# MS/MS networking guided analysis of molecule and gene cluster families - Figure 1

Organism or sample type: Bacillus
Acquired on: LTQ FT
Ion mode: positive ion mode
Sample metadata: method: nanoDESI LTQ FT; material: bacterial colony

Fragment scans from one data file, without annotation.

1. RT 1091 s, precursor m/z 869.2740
m/z 362.253(10.4);363.205(9.8);510.395(12.7);524.161(10.7);525.127(23.9);580.705(8.0);663.334(8.2);687.232(32.7);705.236(67.6);706.283(14.5);737.476(11.2);738.431(9.2);739.391(8.7);747.209(8.0);750.444(11.8);751.534(9.6);773.348(11.2);783.094(8.0);788.918(8.7);807.167(100.0);808.280(28.2);821.161(8.1);822.463(15.9);830.591(7.8);847.493(12.7);848.508(44.2);849.396(62.1);850.358(15.4)

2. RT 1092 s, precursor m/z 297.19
m/z 162.111(3.7);178.160(2.1);191.181(13.0);196.190(3.4);208.012(15.7);209.169(3.8);212.055(9.4);221.203(8.7);225.249(3.5);226.235(24.6);230.123(2.8);235.241(3.0);236.183(2.5);237.138(2.6);239.175(9.0);250.194(3.6);251.223(2.3);254.265(10.3);261.117(15.5);262.221(3.0);266.162(2.2);268.176(2.8);279.213(100.0);280.146(13.5)

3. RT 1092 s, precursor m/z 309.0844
m/z 140.178(15.9);156.182(4.7);185.232(3.1);188.201(4.2);195.202(2.3);196.227(2.0);203.257(3.5);210.064(2.4);216.217(2.8);220.206(2.5);221.177(3.5);225.184(27.4);234.289(2.7);239.284(2.8);241.145(2.4);247.235(2.2);248.231(2.0);255.227(2.9);262.152(3.0);263.181(3.1);265.224(13.3);272.340(15.0);273.282(32.1);278.295(3.5);290.190(26.3);291.186(100.0);292.244(4.7);300.258(4.0)

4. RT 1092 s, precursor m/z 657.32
m/z 315.081(51.5);394.188(10.7);428.144(12.6);494.269(12.6);509.235(12.4);510.182(12.8);527.232(20.2);528.245(16.6);537.321(19.8);541.294(27.9);542.200(13.5);543.268(33.0);566.547(11.1);567.300(15.9);578.785(10.5);581.683(12.7);594.372(18.6);596.261(14.9);597.283(12.0);598.167(11.3);611.209(10.8);612.141(35.4);613.176(21.9);621.436(10.6);626.316(17.3);638.305(100.0);639.237(59.7);640.351(32.1)

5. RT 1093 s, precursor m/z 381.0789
m/z 140.076(16.1);156.125(22.5);194.120(8.7);226.051(10.4);242.255(8.2);250.140(8.6);251.112(14.8);254.195(12.2);265.191(12.1);269.235(22.3);279.230(12.4);284.134(9.7);294.050(52.8);295.125(19.5);315.228(23.4);320.271(11.5);322.222(15.4);337.193(11.0);338.334(12.7);339.176(8.0);346.212(16.4);347.350(11.6);364.204(100.0);365.206(88.9);366.342(53.0);373.108(30.6);373.935(19.6);375.831(8.8)

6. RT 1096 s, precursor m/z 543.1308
m/z 212.105(8.3);220.052(7.2);230.120(8.8);244.239(6.2);347.184(8.1);355.343(12.9);365.244(100.0);382.215(6.7);384.226(8.0);399.334(7.7);414.256(6.7);425.216(7.0);429.138(7.4);447.506(6.8);455.353(7.4);460.964(8.2);485.246(8.0);498.128(7.4);499.216(6.9);500.378(8.4);508.433(7.2);509.307(6.4);510.436(7.9);526.198(47.3);527.280(39.0);528.261(20.9);535.103(9.4);536.882(9.7)

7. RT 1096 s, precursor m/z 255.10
m/z 123.068(100.0);127.075(2.5);194.232(59.1);195.190(82.9);196.162(7.9);197.247(4.0);212.156(2.6);236.145(5.2);237.128(38.6);238.096(4.9);239.210(2.8)

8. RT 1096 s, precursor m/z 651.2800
m/z 383.149(11.0);424.228(11.3);445.188(11.8);486.281(12.4);487.337(14.7);488.313(11.8);489.367(16.3);490.278(12.5);504.460(15.0);518.310(11.2);521.293(15.0);522.514(15.7);531.148(12.4);535.427(27.1);536.267(16.7);537.259(17.9);537.967(11.1);546.323(10.4);561.105(20.8);581.774(10.8);591.168(13.5);592.260(24.6);606.169(27.8);607.352(21.9);615.194(12.1);632.262(100.0);633.340(78.5);634.415(30.6)

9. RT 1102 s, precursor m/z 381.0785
m/z 142.037(13.6);156.073(17.6);193.065(10.0);196.990(15.6);210.160(36.1);219.058(33.9);229.187(11.7);250.290(13.7);264.222(18.1);267.906(11.5);290.954(19.1);293.174(37.5);311.266(18.6);312.945(16.1);318.821(19.8);320.158(11.9);327.191(9.7);336.252(49.0);337.253(9.7);344.305(14.9);345.358(13.9);350.358(13.5);353.186(14.0);362.142(100.0);363.273(86.9);364.298(49.9);372.107(37.4);373.132(70.8)

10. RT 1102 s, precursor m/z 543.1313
m/z 200.162(21.3);228.095(26.2);239.094(24.1);313.166(22.1);331.076(20.6);355.199(55.1);362.721(24.1);377.270(23.2);381.385(26.5);382.416(24.8);400.469(22.3);423.321(41.0);424.325(48.2);430.225(25.0);441.346(29.6);454.171(42.2);455.217(19.8);468.400(30.5);482.439(39.7);483.965(44.8);495.758(25.8);499.161(49.1);500.502(26.2);524.257(97.6);525.201(100.0);526.280(62.4);532.995(77.3);534.872(21.3)

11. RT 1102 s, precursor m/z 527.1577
m/z 185.103(3.6);203.211(3.5);305.246(4.7);347.172(98.1);348.213(12.6);365.133(100.0);366.142(13.8);407.163(4.5);467.188(54.1);468.183(10.3);509.277(25.5);510.310(5.6);518.525(4.4)

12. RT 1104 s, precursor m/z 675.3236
m/z 331.088(13.6);448.312(15.2);451.219(16.2);452.136(19.4);467.063(16.2);485.176(14.8);510.965(13.1);512.309(13.1);527.322(17.8);528.320(14.5);545.402(13.1);554.291(18.1);559.229(13.0);598.013(14.1);600.136(13.6);602.094(18.5);607.026(16.0);614.115(24.3);615.061(13.3);615.957(17.5);629.425(17.0);630.290(33.7);631.469(20.0);638.163(18.4);645.218(12.8);656.355(100.0);657.413(76.6);658.347(24.1)
